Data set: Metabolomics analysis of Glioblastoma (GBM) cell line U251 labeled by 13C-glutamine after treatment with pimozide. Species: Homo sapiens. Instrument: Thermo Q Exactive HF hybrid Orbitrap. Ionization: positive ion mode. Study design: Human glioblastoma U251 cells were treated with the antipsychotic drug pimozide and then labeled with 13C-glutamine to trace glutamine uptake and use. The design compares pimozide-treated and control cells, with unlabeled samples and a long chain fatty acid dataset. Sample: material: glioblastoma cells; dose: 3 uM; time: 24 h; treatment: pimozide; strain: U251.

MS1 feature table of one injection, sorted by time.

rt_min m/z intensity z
6.68 224.128 4.1e5 -
6.68 156.138 3.2e5 -
6.68 69.045 3.2e5 -
6.68 198.974 2.8e5 -
6.68 271.075 1.9e5 -
6.68 487.177 9.0e5 1
6.68 74.096 2.4e5 -
6.69 122.081 6.4e5 -
6.69 173.078 2.9e5 -
6.69 165.991 2.8e5 -
6.69 419.164 2.2e5 1
6.69 435.162 2.0e5 -
6.69 287.089 8.9e5 1
6.69 345.130 6.4e5 1
6.69 361.125 5.3e5 1
6.69 299.089 4.6e5 1
6.69 301.104 3.5e5 1
6.69 357.130 3.2e5 -
6.69 373.125 3.0e5 1
6.69 313.105 1.8e5 -
6.69 343.172 1.8e5 -
6.69 282.048 1.1e6 1
6.69 329.156 5.8e5 1
6.69 345.151 3.8e5 1
6.69 285.130 3.4e5 1
6.69 311.146 2.9e5 -
6.69 283.114 2.7e5 -
6.69 341.156 2.6e5 -
6.69 385.183 2.6e5 -
6.69 211.094 2.3e5 -
6.69 313.162 2.1e5 -
6.69 403.195 2.0e5 1
6.69 209.078 1.8e5 -
6.69 225.052 1.8e5 -
6.69 357.151 1.7e5 -
6.69 269.136 3.0e5 1
6.69 139.047 3.0e5 -
6.69 215.101 2.4e5 -
6.70 197.078 3.6e5 -
6.70 267.120 2.5e5 -
6.70 267.078 2.8e5 -
6.71 253.104 2.1e5 -
6.74 155.974 2.9e5 -
6.74 163.042 2.6e5 -
6.74 327.141 2.4e5 -
6.75 271.115 7.2e5 1
6.75 369.188 1.8e5 -
6.75 233.063 2.8e5 -
6.75 171.076 4.3e5 -
6.76 156.102 2.3e5 -
6.77 259.164 2.1e5 -
6.77 385.128 3.4e5 1
6.77 258.662 7.0e5 1
6.78 203.052 5.3e5 -
6.78 225.034 1.7e5 -
6.78 140.068 2.5e5 -
6.78 250.081 9.7e5 -
6.79 598.587 2.0e5 2
6.79 335.094 3.1e5 1
6.79 61.028 7.2e5 -
6.80 598.838 2.9e5 -
6.80 330.139 1.9e5 -
6.80 797.778 1.8e5 3
6.80 141.066 1.2e6 1
6.81 147.076 1.7e5 -
6.81 371.112 2.5e5 1
6.81 213.052 1.7e5 -
6.82 401.154 2.9e5 1
6.82 343.114 2.7e5 1
6.82 327.120 2.7e5 1
6.82 283.094 2.4e5 1
6.82 100.075 3.0e5 -
6.82 101.060 4.1e5 -
6.83 266.055 4.4e5 1
6.83 120.102 3.1e5 -
6.83 152.022 5.2e5 -
6.83 156.042 2.5e5 -
6.83 269.078 1.9e5 -
6.83 183.006 1.7e5 -
6.83 244.953 1.9e5 -
6.83 178.992 1.8e5 -
6.83 180.105 6.3e5 -
6.83 246.912 4.5e5 -
6.83 360.750 4.0e5 2
6.83 230.938 3.8e5 -
6.83 248.909 1.7e5 -
6.84 260.927 2.0e5 -
6.84 60.064 1.1e6 -
6.84 112.895 8.5e5 -
6.84 96.922 7.2e5 -
6.84 60.057 3.8e5 -
6.84 114.893 3.5e5 -
6.84 181.033 3.0e5 -
6.84 262.885 2.5e5 -
6.84 232.896 2.2e5 -
6.84 190.130 1.9e5 -
6.84 248.870 1.8e5 -
6.84 220.901 1.2e6 -
6.84 206.886 8.1e5 -
6.84 276.871 6.6e5 -
